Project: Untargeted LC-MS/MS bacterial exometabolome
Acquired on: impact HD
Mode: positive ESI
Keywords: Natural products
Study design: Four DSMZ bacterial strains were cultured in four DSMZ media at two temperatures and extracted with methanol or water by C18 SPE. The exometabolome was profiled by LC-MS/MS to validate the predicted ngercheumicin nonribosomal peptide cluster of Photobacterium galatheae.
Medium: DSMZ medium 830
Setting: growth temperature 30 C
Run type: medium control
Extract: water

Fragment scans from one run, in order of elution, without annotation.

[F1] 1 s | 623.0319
Mass | I
623.032 | 100
540.003 | 85
477.983 | 31
558.013 | 29
475.988 | 18
393.960 | 15
455.979 | 14
413.968 | 11
415.964 | 10
541.005 | 8
331.941 | 7
351.946 | 7
457.974 | 5
289.925 | 5
559.016 | 4

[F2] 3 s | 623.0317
Mass | I
623.032 | 100
540.003 | 81
477.983 | 31
558.013 | 29
475.988 | 18
393.960 | 14
455.981 | 13
415.963 | 11
413.967 | 11
331.939 | 10
541.004 | 8
351.946 | 6
457.976 | 5
289.926 | 5
353.943 | 5
478.978 | 4

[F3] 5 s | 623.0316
Mass | I
623.033 | 100
540.003 | 93
477.984 | 34
558.014 | 31
475.988 | 23
393.961 | 19
455.980 | 18
415.963 | 12
413.969 | 12
541.005 | 10
331.939 | 10
351.947 | 7
289.926 | 6
457.978 | 5
291.920 | 5
353.943 | 5
478.985 | 4
559.015 | 4

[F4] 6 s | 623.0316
Mass | I
623.032 | 100
540.003 | 91
477.983 | 39
558.015 | 31
475.987 | 19
393.960 | 19
455.980 | 14
415.964 | 12
413.968 | 12
541.004 | 11
331.938 | 8
351.947 | 6
289.925 | 6
457.974 | 6
559.019 | 4

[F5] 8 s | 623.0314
Mass | I
623.032 | 100
540.002 | 88
477.982 | 36
558.014 | 33
475.986 | 21
393.960 | 20
455.981 | 19
415.963 | 14
413.968 | 12
331.939 | 10
541.005 | 9
351.947 | 7
289.926 | 7
457.975 | 6
353.942 | 6
478.983 | 4

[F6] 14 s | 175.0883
Mass | I
70.013 | 100
130.059 | 20
116.028 | 17
175.089 | 8
158.061 | 7
98.014 | 6
72.030 | 4
71.017 | 3
60.000 | 3
70.998 | 3
74.011 | 3

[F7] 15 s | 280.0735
Mass | I
220.994 | 100
104.061 | 27
164.899 | 25
203.027 | 17
143.022 | 14
132.952 | 11
86.048 | 9
136.039 | 9
262.110 | 9
191.995 | 8
163.998 | 8
132.060 | 7
216.097 | 6
222.004 | 6
162.017 | 6
62.926 | 6
198.083 | 6
148.926 | 6
112.034 | 6
174.950 | 5

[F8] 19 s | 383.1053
Mass | I
203.026 | 100
230.115 | 46
297.129 | 35
110.029 | 33
204.036 | 32
136.038 | 21
216.098 | 20
86.049 | 20
156.041 | 20
84.032 | 18
164.073 | 15
130.970 | 14
202.966 | 14
130.049 | 13
165.020 | 12
345.155 | 12
226.018 | 11
129.063 | 11
150.056 | 11
255.108 | 10
245.091 | 9
269.137 | 9

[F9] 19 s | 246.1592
Mass | I
84.033 | 100
116.029 | 77
70.013 | 56
130.049 | 46
86.048 | 43
114.025 | 36
175.088 | 34
72.029 | 33
83.996 | 31
158.059 | 28
130.012 | 27
147.078 | 18
112.009 | 16
129.064 | 16
132.063 | 15
112.992 | 15
118.046 | 12
85.036 | 10
183.081 | 10
112.044 | 8
185.069 | 8
117.033 | 8

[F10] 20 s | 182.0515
Mass | I
91.008 | 100
136.039 | 78
119.009 | 58
123.004 | 53
95.004 | 46
107.006 | 18
147.009 | 11
118.024 | 7
137.043 | 6
120.012 | 5
92.012 | 4
103.010 | 4
124.009 | 4
117.018 | 3
109.023 | 3
105.002 | 3
84.034 | 2
135.030 | 2

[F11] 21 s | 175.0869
Mass | I
70.013 | 100
72.029 | 44
130.060 | 22
84.032 | 15
116.029 | 15
71.017 | 8
112.041 | 4
98.929 | 4
175.086 | 4
132.920 | 4
113.037 | 4
132.008 | 4
158.051 | 4

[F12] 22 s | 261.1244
Mass | I
86.049 | 100
132.064 | 66
84.033 | 22
130.012 | 19
148.026 | 11
83.996 | 11
102.012 | 5
87.053 | 5
147.042 | 4
98.931 | 4
130.048 | 3
69.018 | 3
136.039 | 3
133.068 | 2
116.946 | 2

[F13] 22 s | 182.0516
Mass | I
91.008 | 100
119.009 | 63
136.039 | 54
95.004 | 42
123.004 | 41
107.006 | 23
147.009 | 6
109.022 | 5
92.011 | 5
137.042 | 5
103.010 | 4
118.023 | 4
105.001 | 3
124.010 | 3
117.016 | 3
120.013 | 2

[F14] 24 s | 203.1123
Mass | I
86.049 | 100
84.033 | 26
70.014 | 11
69.018 | 6
98.931 | 6
87.052 | 6
112.033 | 4
116.946 | 4
136.993 | 4
72.028 | 4
138.020 | 4
157.042 | 3
175.086 | 3
84.979 | 3
83.997 | 3
158.082 | 3
105.000 | 3
102.923 | 2
118.977 | 2
157.068 | 2
162.983 | 2
116.028 | 2

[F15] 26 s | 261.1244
Mass | I
86.049 | 100
84.033 | 49
130.012 | 35
98.931 | 27
148.026 | 25
116.945 | 20
83.996 | 18
134.959 | 12
147.041 | 10
87.053 | 10
129.065 | 9
110.028 | 8
152.974 | 6
130.048 | 6
102.010 | 6
147.078 | 5
136.039 | 4
69.018 | 3
85.000 | 3
85.035 | 3
131.013 | 3
119.010 | 3

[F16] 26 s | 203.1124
Mass | I
86.049 | 100
84.034 | 38
70.012 | 26
175.088 | 10
98.931 | 8
116.944 | 8
158.084 | 8
98.053 | 7
83.995 | 7
72.029 | 7
116.030 | 6
160.971 | 6
138.019 | 6
130.060 | 6
99.936 | 6
85.040 | 5
158.935 | 5
138.982 | 5
87.049 | 5
156.043 | 5
118.977 | 4
125.028 | 4

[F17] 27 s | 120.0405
Mass | I
103.010 | 100
91.008 | 55
105.001 | 33
76.988 | 17
95.004 | 14
104.013 | 13
118.025 | 12
120.040 | 11
102.002 | 11
117.017 | 5
80.984 | 5
80.002 | 3
81.986 | 2
106.009 | 2
92.012 | 2

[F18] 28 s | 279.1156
Mass | I
120.040 | 100
70.013 | 41
98.931 | 14
116.945 | 13
136.038 | 10
121.045 | 9
103.010 | 8
86.049 | 8
134.958 | 6
129.064 | 4
165.022 | 4
84.032 | 4
93.026 | 3
72.029 | 3
83.995 | 3
152.975 | 3
176.978 | 3
123.009 | 2
130.012 | 2
104.008 | 2
110.028 | 2
182.052 | 2

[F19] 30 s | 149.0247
Mass | I
103.010 | 100
105.001 | 30
91.007 | 25
79.005 | 19
95.004 | 8
83.993 | 7
104.014 | 7
120.041 | 7
118.023 | 7
102.002 | 6
76.986 | 5

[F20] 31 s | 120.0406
Mass | I
103.011 | 100
91.008 | 45
105.002 | 18
104.013 | 18
76.989 | 15
118.024 | 9
120.041 | 9
102.001 | 8
95.004 | 6
80.985 | 3
117.019 | 3

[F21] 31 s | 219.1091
Mass | I
86.049 | 100
132.064 | 36
98.931 | 30
173.097 | 14
116.945 | 13
134.959 | 9
59.990 | 9
72.030 | 8
128.068 | 6
84.032 | 5
87.051 | 3
172.067 | 2
130.027 | 2
110.029 | 2
70.014 | 2
152.972 | 2

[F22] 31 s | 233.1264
Mass | I
86.049 | 100
74.009 | 63
150.934 | 35
132.921 | 29
132.065 | 27
187.115 | 17
142.088 | 13
84.033 | 12
69.017 | 10
113.029 | 9
168.947 | 7
218.056 | 6
133.066 | 6
124.073 | 6
129.065 | 6
75.014 | 5
87.051 | 5
83.996 | 4
166.950 | 4
169.102 | 3
126.053 | 3
134.038 | 3

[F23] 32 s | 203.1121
Mass | I
86.049 | 100
132.064 | 38
120.042 | 12
98.930 | 10
84.032 | 9
150.923 | 7
138.020 | 7
158.084 | 6
153.033 | 6
180.998 | 6
69.019 | 5
145.945 | 5
87.052 | 5
118.978 | 5
99.934 | 4
116.943 | 4
120.968 | 4
134.959 | 4
70.013 | 4
162.983 | 4
163.999 | 4
140.981 | 3

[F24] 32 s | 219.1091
Mass | I
86.049 | 100
98.931 | 40
132.064 | 38
116.946 | 22
134.958 | 12
173.097 | 8
72.030 | 8
128.069 | 7
87.053 | 5
70.013 | 4
59.989 | 4
152.972 | 4
158.027 | 3
69.018 | 3
133.068 | 3
84.033 | 2
132.996 | 2
172.066 | 2
155.087 | 2

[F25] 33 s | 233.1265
Mass | I
74.009 | 100
86.049 | 94
132.064 | 35
150.934 | 14
187.115 | 14
132.920 | 14
169.103 | 11
83.996 | 10
142.087 | 10
98.933 | 6
110.028 | 6
142.919 | 6
69.018 | 5
84.033 | 5
130.049 | 4
87.052 | 4
126.088 | 4
148.939 | 3
75.014 | 3
190.058 | 3
141.103 | 3
124.070 | 3

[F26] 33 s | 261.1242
Mass | I
86.049 | 100
83.996 | 86
98.931 | 49
197.102 | 31
116.945 | 24
102.010 | 22
84.033 | 19
132.064 | 17
134.960 | 13
130.012 | 12
129.029 | 11
143.082 | 9
148.025 | 7
87.053 | 7
152.972 | 6
85.000 | 6
129.063 | 5
194.990 | 4
198.107 | 4
147.078 | 4
147.040 | 4
103.014 | 4

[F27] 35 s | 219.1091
Mass | I
86.049 | 100
98.930 | 69
116.945 | 32
132.064 | 29
134.959 | 22
72.030 | 13
152.973 | 10
173.097 | 9
59.989 | 9
128.066 | 6
87.052 | 4
84.033 | 4
74.009 | 3
126.052 | 3
130.026 | 3
214.997 | 3
110.030 | 3
83.999 | 2
158.023 | 2
107.006 | 2
71.901 | 2
188.895 | 2

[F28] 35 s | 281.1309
Mass | I
136.038 | 100
119.009 | 19
91.008 | 14
120.041 | 8
137.042 | 8
72.029 | 8
165.022 | 5
132.064 | 4
98.931 | 4
70.013 | 3
107.006 | 3
123.004 | 3
116.945 | 3
182.052 | 3
86.049 | 2
118.025 | 2
152.973 | 2
134.958 | 2

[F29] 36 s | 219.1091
Mass | I
86.049 | 100
98.931 | 73
116.945 | 46
132.064 | 33
134.959 | 28
120.041 | 22
152.972 | 10
173.097 | 10
87.053 | 8
59.990 | 7
84.032 | 7
103.010 | 4
72.029 | 4
132.921 | 3
128.068 | 3
74.008 | 3
150.933 | 3
124.035 | 3
126.053 | 3
102.009 | 3
110.025 | 3
158.028 | 3

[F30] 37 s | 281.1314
Mass | I
136.038 | 100
119.009 | 19
91.008 | 15
137.042 | 8
120.041 | 7
98.930 | 6
165.023 | 4
72.029 | 4
116.945 | 3
123.005 | 3
132.064 | 3
118.026 | 2
182.051 | 2
120.012 | 2

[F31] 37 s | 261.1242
Mass | I
83.996 | 100
86.049 | 69
132.064 | 33
197.101 | 30
98.931 | 25
102.011 | 23
116.945 | 16
130.011 | 8
134.959 | 7
84.033 | 7
129.027 | 6
85.001 | 5
87.052 | 5
143.082 | 4
243.112 | 4
152.974 | 4
152.074 | 4
148.025 | 4
110.029 | 3
147.042 | 3
84.980 | 2
194.990 | 2

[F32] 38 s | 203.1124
Mass | I
86.048 | 100
132.065 | 37
84.032 | 11
138.981 | 8
116.945 | 7
98.929 | 7
99.934 | 6
87.052 | 6
120.041 | 5
162.985 | 5
102.926 | 5
134.958 | 4
70.015 | 4
135.962 | 4
158.935 | 4
146.064 | 4
180.999 | 4
130.034 | 3
144.974 | 3
120.969 | 3
160.971 | 3
118.978 | 3

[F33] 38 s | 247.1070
Mass | I
86.049 | 100
141.066 | 64
132.063 | 40
109.981 | 33
113.066 | 33
87.992 | 31
166.054 | 24
201.095 | 20
73.973 | 19
104.010 | 16
155.084 | 15
72.029 | 15
84.032 | 13
156.069 | 11
124.000 | 10
142.069 | 7
143.082 | 7
97.979 | 7
83.997 | 7
187.079 | 6
212.064 | 6
84.992 | 6

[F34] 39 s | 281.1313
Mass | I
136.039 | 100
91.008 | 19
119.009 | 19
137.042 | 8
116.030 | 4
120.041 | 4
72.029 | 4
98.931 | 4
116.946 | 3

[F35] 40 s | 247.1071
Mass | I
86.049 | 100
141.067 | 47
113.065 | 27
132.064 | 26
109.982 | 25
201.097 | 21
73.974 | 19
166.054 | 16
87.993 | 13
155.084 | 11
70.013 | 10
72.028 | 9
123.999 | 9
104.009 | 8
138.054 | 8
116.030 | 8
84.993 | 7
156.068 | 7
84.032 | 6
143.083 | 6
69.978 | 6
83.996 | 5

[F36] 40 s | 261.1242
Mass | I
83.996 | 100
86.049 | 87
132.064 | 42
98.931 | 33
197.101 | 29
102.011 | 23
116.945 | 21
134.959 | 13
130.012 | 7
84.032 | 7
152.974 | 6
110.028 | 6
85.000 | 5
176.977 | 5
87.052 | 5
143.081 | 5
129.065 | 4
243.113 | 4
129.026 | 4
198.105 | 4
133.067 | 3
120.042 | 3

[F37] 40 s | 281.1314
Mass | I
136.039 | 100
91.008 | 18
119.009 | 18
137.042 | 7
120.040 | 5
98.931 | 4
116.030 | 4
116.945 | 3
200.042 | 2
70.014 | 2
72.029 | 2
165.022 | 2

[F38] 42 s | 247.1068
Mass | I
86.049 | 100
141.066 | 48
113.066 | 35
132.065 | 26
109.981 | 25
155.085 | 21
166.053 | 17
87.993 | 16
73.973 | 14
70.012 | 13
201.096 | 12
84.032 | 9
124.000 | 9
72.029 | 9
104.010 | 8
156.069 | 8
69.977 | 8
97.978 | 6
143.081 | 4
183.083 | 4
138.056 | 4
83.997 | 4

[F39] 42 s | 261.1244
Mass | I
83.996 | 100
86.049 | 93
98.931 | 78
132.065 | 51
116.946 | 48
102.011 | 30
197.102 | 29
134.958 | 26
130.011 | 17
152.974 | 11
110.030 | 10
194.990 | 9
143.081 | 7
84.033 | 6
129.028 | 6
129.065 | 6
176.977 | 6
243.112 | 6
158.964 | 6
84.982 | 5
148.024 | 5
198.105 | 4

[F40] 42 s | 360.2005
Mass | I
86.049 | 100
185.136 | 69
148.026 | 44
72.029 | 22
247.107 | 22
130.011 | 10
213.135 | 9
183.119 | 9
163.043 | 8
261.125 | 8
186.139 | 7
185.026 | 6
187.117 | 6
136.038 | 5
84.032 | 4
129.065 | 4
70.014 | 4
104.989 | 4
183.083 | 4
138.019 | 3
102.012 | 3
134.024 | 3

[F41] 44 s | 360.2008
Mass | I
86.049 | 100
185.136 | 73
148.026 | 32
72.030 | 26
247.107 | 21
213.133 | 9
130.012 | 9
261.125 | 7
163.044 | 7
87.052 | 7
183.120 | 6
70.014 | 5
104.990 | 5
129.063 | 5
185.027 | 5
83.996 | 4
186.138 | 4
87.991 | 4
136.038 | 4
201.096 | 4
183.085 | 4
187.114 | 4

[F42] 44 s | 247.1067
Mass | I
86.049 | 100
141.067 | 69
113.066 | 43
109.981 | 33
87.992 | 24
132.063 | 23
166.055 | 22
156.067 | 19
155.082 | 18
84.033 | 17
104.008 | 17
201.095 | 15
83.996 | 14
70.014 | 12
116.028 | 12
138.055 | 11
124.000 | 9
98.014 | 7
60.956 | 7
69.977 | 7
158.026 | 7
143.082 | 6

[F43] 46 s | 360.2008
Mass | I
86.049 | 100
185.136 | 61
148.026 | 33
247.107 | 20
72.029 | 18
130.012 | 10
183.118 | 10
163.043 | 10
187.114 | 9
136.039 | 9
104.991 | 8
186.139 | 8
213.135 | 8
83.996 | 8
185.026 | 7
84.033 | 6
129.062 | 5
143.084 | 5
261.124 | 4
138.016 | 4
201.095 | 4
87.052 | 4

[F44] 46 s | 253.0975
Mass | I
120.041 | 100
166.054 | 13
136.039 | 12
121.044 | 9
138.018 | 7
150.934 | 6
132.920 | 4
103.010 | 4
84.033 | 3
107.005 | 3
91.008 | 3
98.931 | 3
144.044 | 3
110.028 | 3
131.011 | 3
129.064 | 2
119.007 | 2
116.945 | 2
148.939 | 2

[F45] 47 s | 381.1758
Mass | I
128.068 | 100
114.050 | 45
261.124 | 23
230.115 | 20
86.049 | 18
216.098 | 15
297.128 | 11
219.109 | 11
129.071 | 9
162.044 | 7
150.057 | 5
84.979 | 5
136.038 | 5
164.076 | 5
148.025 | 5
198.085 | 5
120.026 | 4
212.103 | 4
150.023 | 4
215.114 | 4
116.031 | 4
345.151 | 4

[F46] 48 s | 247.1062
Mass | I
86.049 | 100
132.065 | 31
141.066 | 26
73.973 | 25
201.095 | 19
70.012 | 19
155.084 | 18
166.054 | 15
83.996 | 15
113.067 | 14
72.029 | 14
109.979 | 13
84.033 | 12
183.083 | 11
69.978 | 10
123.999 | 10
120.042 | 9
87.053 | 9
150.938 | 8
104.010 | 8
110.028 | 8
116.028 | 7

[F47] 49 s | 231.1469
Mass | I
70.013 | 100
72.029 | 74
86.049 | 72
83.997 | 9
132.065 | 8
116.031 | 5
73.033 | 5
87.052 | 4
132.920 | 4
74.009 | 3
71.018 | 3
69.017 | 3
229.132 | 3
150.935 | 2
84.032 | 2

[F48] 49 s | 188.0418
Mass | I
118.025 | 100
143.037 | 77
115.013 | 43
142.029 | 31
144.043 | 30
146.025 | 29
91.008 | 24
170.029 | 15
117.020 | 13
116.020 | 10
119.026 | 7
86.049 | 5
155.026 | 4
140.013 | 3
103.011 | 3
162.987 | 2

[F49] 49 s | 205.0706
Mass | I
118.024 | 100
146.025 | 97
143.037 | 53
144.045 | 49
132.043 | 32
142.029 | 25
115.013 | 21
130.027 | 20
170.029 | 19
159.059 | 16
188.042 | 16
117.017 | 14
91.008 | 8
147.028 | 7
119.028 | 6
155.027 | 4
160.043 | 4
145.049 | 3
131.032 | 3
116.017 | 3
103.011 | 2

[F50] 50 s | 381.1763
Mass | I
128.069 | 100
114.050 | 46
230.115 | 26
261.124 | 23
86.049 | 19
216.097 | 16
146.028 | 15
297.129 | 12
219.108 | 11
148.026 | 10
120.041 | 9
136.039 | 8
104.009 | 8
162.044 | 7
98.015 | 7
156.032 | 6
129.071 | 6
84.981 | 6
215.112 | 6
263.085 | 6
164.075 | 5
116.030 | 5

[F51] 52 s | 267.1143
Mass | I
120.041 | 100
74.008 | 18
166.054 | 16
121.044 | 12
103.010 | 7
84.033 | 7
86.048 | 3
83.995 | 3
110.030 | 3
167.057 | 3
132.044 | 3
129.064 | 3
210.038 | 2
146.023 | 2
164.042 | 2
162.988 | 2

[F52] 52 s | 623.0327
Mass | I
623.033 | 100
540.003 | 83
477.984 | 32
558.014 | 29
475.987 | 17
455.981 | 15
393.958 | 14
415.963 | 13
413.969 | 9
541.007 | 9
331.938 | 7
351.947 | 6
457.977 | 4
289.926 | 4

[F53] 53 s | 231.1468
Mass | I
86.049 | 100
72.029 | 67
70.013 | 41
83.996 | 13
116.029 | 8
132.065 | 7
87.052 | 5
69.017 | 5
118.044 | 4
229.129 | 3
132.922 | 3
183.081 | 3
150.934 | 2

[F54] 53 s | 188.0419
Mass | I
118.024 | 100
143.037 | 71
115.013 | 58
144.044 | 34
146.025 | 30
86.049 | 24
142.031 | 18
130.027 | 13
117.016 | 13
91.007 | 13
120.967 | 10
170.031 | 9
116.018 | 7
119.028 | 7
138.982 | 7
103.010 | 6
155.028 | 4
162.987 | 4
143.997 | 3
127.017 | 3
140.011 | 3
96.962 | 3

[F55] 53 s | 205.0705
Mass | I
118.024 | 100
146.025 | 92
143.037 | 50
144.045 | 40
132.043 | 35
142.028 | 28
115.013 | 20
130.028 | 20
159.058 | 16
117.017 | 14
170.029 | 14
188.042 | 11
91.008 | 9
86.048 | 6
162.987 | 6
119.026 | 6
147.027 | 5
155.026 | 5
131.032 | 4
133.047 | 4
116.019 | 3
181.000 | 3

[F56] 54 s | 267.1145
Mass | I
120.040 | 100
166.055 | 18
74.009 | 15
121.044 | 9
110.028 | 8
84.032 | 7
83.996 | 7
103.010 | 6
139.965 | 4
221.105 | 4
158.063 | 4
131.013 | 3
121.024 | 3
115.012 | 3
132.064 | 3
162.989 | 2
144.975 | 2
119.010 | 2
157.976 | 2

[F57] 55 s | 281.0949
Mass | I
120.041 | 100
98.931 | 16
166.055 | 13
136.039 | 12
121.043 | 12
103.011 | 10
200.044 | 10
91.007 | 8
175.056 | 8
116.945 | 8
134.958 | 6
131.011 | 5
130.026 | 5
172.044 | 5
176.976 | 3
182.032 | 3
149.025 | 3
119.009 | 3
70.012 | 2
107.007 | 2
147.058 | 2
84.032 | 2

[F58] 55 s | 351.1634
Mass | I
173.097 | 100
128.068 | 82
222.015 | 16
174.101 | 14
101.027 | 13
86.048 | 13
230.116 | 12
231.112 | 11
120.041 | 11
72.030 | 10
129.067 | 10
114.050 | 9
150.023 | 8
267.115 | 7
189.095 | 7
155.083 | 6
110.054 | 6
185.100 | 5
112.070 | 5
263.116 | 5
132.993 | 4
104.009 | 4

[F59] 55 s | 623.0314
Mass | I
623.031 | 100
540.002 | 82
477.983 | 31
558.014 | 29
475.987 | 20
393.960 | 16
455.980 | 13
415.964 | 12
413.967 | 11
331.940 | 9
541.003 | 8
457.974 | 6
351.946 | 5
289.924 | 5
353.941 | 5
478.984 | 4

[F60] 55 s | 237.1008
Mass | I
120.040 | 100
116.946 | 25
98.931 | 22
150.934 | 19
132.920 | 13
134.960 | 12
121.044 | 12
166.054 | 10
103.010 | 10
194.970 | 7
152.975 | 5
131.011 | 4
107.007 | 4
172.045 | 4
112.047 | 3
142.916 | 3
176.966 | 3
191.061 | 2
84.034 | 2
168.944 | 2
197.092 | 2
83.995 | 2
